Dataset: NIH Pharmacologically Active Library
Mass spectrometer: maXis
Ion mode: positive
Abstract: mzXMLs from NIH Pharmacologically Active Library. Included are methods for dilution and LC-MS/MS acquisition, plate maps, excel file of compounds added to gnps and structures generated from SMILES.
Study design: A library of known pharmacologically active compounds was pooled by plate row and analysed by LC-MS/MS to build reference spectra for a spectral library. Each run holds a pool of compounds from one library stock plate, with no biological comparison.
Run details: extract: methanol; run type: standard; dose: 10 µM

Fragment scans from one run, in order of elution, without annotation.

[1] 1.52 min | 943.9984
# m/z, Int.
943.995, 1.00
938.849, 0.17
901.976, 0.19
744.631, 0.15
595.261, 0.15
594.096, 0.15
507.480, 0.18
498.508, 0.22
477.315, 0.14
451.997, 0.19
428.830, 0.16
424.985, 0.21
395.985, 0.26
278.947, 0.18

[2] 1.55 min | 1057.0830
# m/z, Int.
1040.928, 0.17
995.949, 0.17
946.014, 0.23
945.005, 0.42
943.992, 1.00
922.021, 0.18
795.138, 0.16
677.959, 0.20
650.650, 0.17
649.153, 0.16
435.778, 0.16
427.089, 0.16
209.080, 0.17
136.073, 0.87

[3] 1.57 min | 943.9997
# m/z, Int.
943.993, 1.00
922.033, 0.11
789.983, 0.12
755.878, 0.10
710.554, 0.10
678.363, 0.09
673.091, 0.09
667.768, 0.12
634.325, 0.09
451.472, 0.12
418.747, 0.12
395.989, 0.11
369.278, 0.10
148.004, 0.12

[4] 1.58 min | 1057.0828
# m/z, Int.
1050.937, 0.15
1039.936, 0.17
977.941, 0.17
944.995, 0.37
943.990, 1.00
769.967, 0.15
568.749, 0.18
535.903, 0.13
451.472, 0.15
345.247, 0.20
321.935, 0.15
228.908, 0.14
136.075, 0.76
68.959, 0.17

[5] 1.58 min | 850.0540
# m/z, Int.
809.002, 0.17
807.998, 1.00
784.516, 0.16
697.017, 0.16
676.013, 0.15
656.980, 0.15
656.002, 0.19
625.693, 0.16
592.036, 0.16
543.948, 0.19
319.953, 0.19
308.054, 0.16
256.971, 0.15
237.939, 0.20

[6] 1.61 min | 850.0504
# m/z, Int.
808.991, 0.24
808.092, 0.24
808.005, 1.00
702.861, 0.20
676.074, 0.19
675.992, 0.39
567.729, 0.19
563.974, 0.16
503.989, 0.15
434.852, 0.16
353.169, 0.24
315.964, 0.15
265.216, 0.22
164.031, 0.22

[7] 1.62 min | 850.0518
# m/z, Int.
809.002, 0.33
808.001, 1.00
676.017, 0.25
574.802, 0.22
550.916, 0.25
544.010, 0.30
523.968, 0.23
472.981, 0.23
471.731, 0.21
451.959, 0.25
357.713, 0.21
299.927, 0.26
164.970, 0.28
153.004, 0.21

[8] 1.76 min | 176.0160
# m/z, Int.
158.957, 0.87
148.014, 0.77
140.954, 0.68
138.962, 0.18
120.952, 0.95
109.916, 1.00

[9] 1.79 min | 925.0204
# m/z, Int.
923.014, 0.36
922.010, 1.00
790.988, 0.04
789.985, 0.10
677.975, 0.08
565.956, 0.06

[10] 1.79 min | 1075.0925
# m/z, Int.
943.984, 0.25
922.981, 0.36
892.954, 0.34
790.502, 0.32
726.741, 0.32
678.746, 0.36
661.702, 0.31
501.904, 0.29
455.303, 0.37
339.696, 0.36
158.020, 0.34
157.088, 0.34
156.147, 0.41
154.097, 1.00

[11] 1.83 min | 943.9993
# m/z, Int.
943.995, 1.00
901.970, 0.14
768.041, 0.14
740.255, 0.12
665.764, 0.12
607.089, 0.13
581.046, 0.15
508.848, 0.19
480.473, 0.16
462.753, 0.12
451.992, 0.16
442.501, 0.15
243.941, 0.16
95.014, 0.13

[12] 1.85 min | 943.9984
# m/z, Int.
943.987, 1.00
923.024, 0.19
702.376, 0.22
691.693, 0.21
552.837, 0.20
546.812, 0.19
535.783, 0.26
529.783, 0.25
507.484, 0.22
499.473, 0.22
480.490, 0.21
478.773, 0.22
450.082, 0.24
233.085, 0.20

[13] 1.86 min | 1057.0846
# m/z, Int.
1039.919, 0.12
977.879, 0.12
946.004, 0.17
945.403, 0.13
944.982, 0.30
943.990, 1.00
841.985, 0.13
661.104, 0.18
565.975, 0.15
474.926, 0.16
384.727, 0.12
137.076, 0.22
136.072, 0.73
68.010, 0.14

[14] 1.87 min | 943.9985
# m/z, Int.
943.994, 1.00
903.010, 0.14
902.029, 0.22
789.994, 0.15
738.766, 0.15
570.587, 0.20
555.930, 0.17
508.009, 0.21
498.488, 0.14
442.978, 0.18
424.977, 0.19
424.493, 0.13
320.971, 0.19
130.151, 0.21

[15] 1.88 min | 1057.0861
# m/z, Int.
1020.474, 0.16
977.956, 0.17
945.960, 0.19
944.974, 0.56
944.424, 0.16
943.988, 1.00
847.799, 0.16
793.096, 0.15
751.714, 0.15
503.761, 0.14
377.852, 0.19
139.012, 0.20
136.072, 0.53
135.139, 0.30

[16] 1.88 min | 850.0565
# m/z, Int.
810.022, 0.16
809.001, 0.50
807.995, 1.00
677.990, 0.21
675.969, 0.35
575.088, 0.19
569.656, 0.16
550.902, 0.20
523.931, 0.16
398.222, 0.16
388.982, 0.18
370.013, 0.20
226.964, 0.18
101.994, 0.18

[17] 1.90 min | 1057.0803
# m/z, Int.
1034.554, 0.12
945.979, 0.14
944.983, 0.27
943.994, 1.00
939.032, 0.16
903.812, 0.13
869.975, 0.17
808.216, 0.11
791.001, 0.19
584.939, 0.15
285.047, 0.13
136.071, 0.36
135.063, 0.20
107.997, 0.12

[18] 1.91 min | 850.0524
# m/z, Int.
809.071, 0.17
808.997, 0.35
807.998, 1.00
697.006, 0.19
694.014, 0.17
675.993, 0.20
655.949, 0.17
649.772, 0.16
640.768, 0.18
563.932, 0.31
523.936, 0.17
491.949, 0.16
451.943, 0.22
221.946, 0.23

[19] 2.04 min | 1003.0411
# m/z, Int.
1001.225, 0.27
946.034, 0.30
944.989, 0.27
944.070, 0.35
944.016, 1.00
943.972, 0.45
923.042, 0.29
857.638, 0.37
839.815, 0.38
789.954, 0.27
547.958, 0.36
502.676, 0.28
299.885, 0.37
238.187, 0.64

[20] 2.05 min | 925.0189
# m/z, Int.
923.012, 0.33
922.012, 1.00
789.987, 0.15
677.974, 0.09
565.966, 0.11

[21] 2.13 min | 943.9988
# m/z, Int.
943.995, 1.00
887.811, 0.13
864.442, 0.11
778.667, 0.13
751.119, 0.09
678.016, 0.12
519.413, 0.12
473.960, 0.11
457.467, 0.12
451.485, 0.13
436.930, 0.10
395.470, 0.09
336.228, 0.10
320.031, 0.09

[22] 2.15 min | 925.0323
# m/z, Int.
923.017, 0.33
922.013, 1.00
790.980, 0.05
789.988, 0.14
677.975, 0.15
453.946, 0.05

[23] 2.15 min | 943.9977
# m/z, Int.
944.008, 1.00
934.847, 0.13
756.518, 0.12
749.043, 0.12
735.622, 0.12
733.734, 0.12
537.342, 0.17
507.983, 0.14
484.815, 0.12
451.980, 0.17
442.502, 0.23
386.972, 0.11
374.849, 0.13
365.000, 0.12

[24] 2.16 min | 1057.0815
# m/z, Int.
945.092, 0.29
943.989, 1.00
943.904, 0.23
943.361, 0.22
800.732, 0.23
655.798, 0.29
642.770, 0.21
598.144, 0.31
593.699, 0.23
566.914, 0.21
296.315, 0.35
161.004, 0.27
136.074, 0.82
114.104, 0.31

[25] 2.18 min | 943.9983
# m/z, Int.
943.984, 1.00
917.482, 0.17
790.011, 0.11
658.711, 0.11
657.961, 0.11
619.723, 0.14
565.938, 0.11
560.803, 0.14
473.046, 0.11
348.873, 0.16
238.956, 0.13
195.202, 0.11
132.985, 0.10
107.966, 0.13

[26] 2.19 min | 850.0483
# m/z, Int.
809.111, 0.19
808.977, 0.31
807.998, 1.00
695.987, 0.13
678.566, 0.14
676.985, 0.17
655.992, 0.14
584.968, 0.18
543.997, 0.17
422.327, 0.13
379.437, 0.13
340.982, 0.15
326.914, 0.13
318.949, 0.15

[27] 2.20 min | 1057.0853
# m/z, Int.
1021.975, 0.12
978.937, 0.11
945.010, 0.24
943.996, 1.00
941.362, 0.11
922.050, 0.16
915.788, 0.11
724.382, 0.11
685.150, 0.13
530.732, 0.18
404.874, 0.12
329.973, 0.11
137.080, 0.17
136.073, 0.67

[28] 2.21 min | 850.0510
# m/z, Int.
809.997, 0.21
809.033, 0.17
807.994, 1.00
789.624, 0.17
675.986, 0.26
661.912, 0.17
570.183, 0.21
472.925, 0.17
418.075, 0.24
349.985, 0.15
328.958, 0.19
319.956, 0.15
248.934, 0.16
175.984, 0.25

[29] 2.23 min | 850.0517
# m/z, Int.
810.000, 0.27
809.000, 0.44
808.013, 1.00
694.035, 0.24
675.960, 0.57
655.945, 0.23
541.103, 0.26
460.977, 0.25
451.970, 0.25
344.663, 0.25
227.006, 0.28
170.965, 0.22
151.989, 0.24
146.994, 0.26

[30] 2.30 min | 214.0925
# m/z, Int.
184.976, 0.50
156.976, 0.45
137.078, 0.69
136.076, 1.00
132.907, 0.39
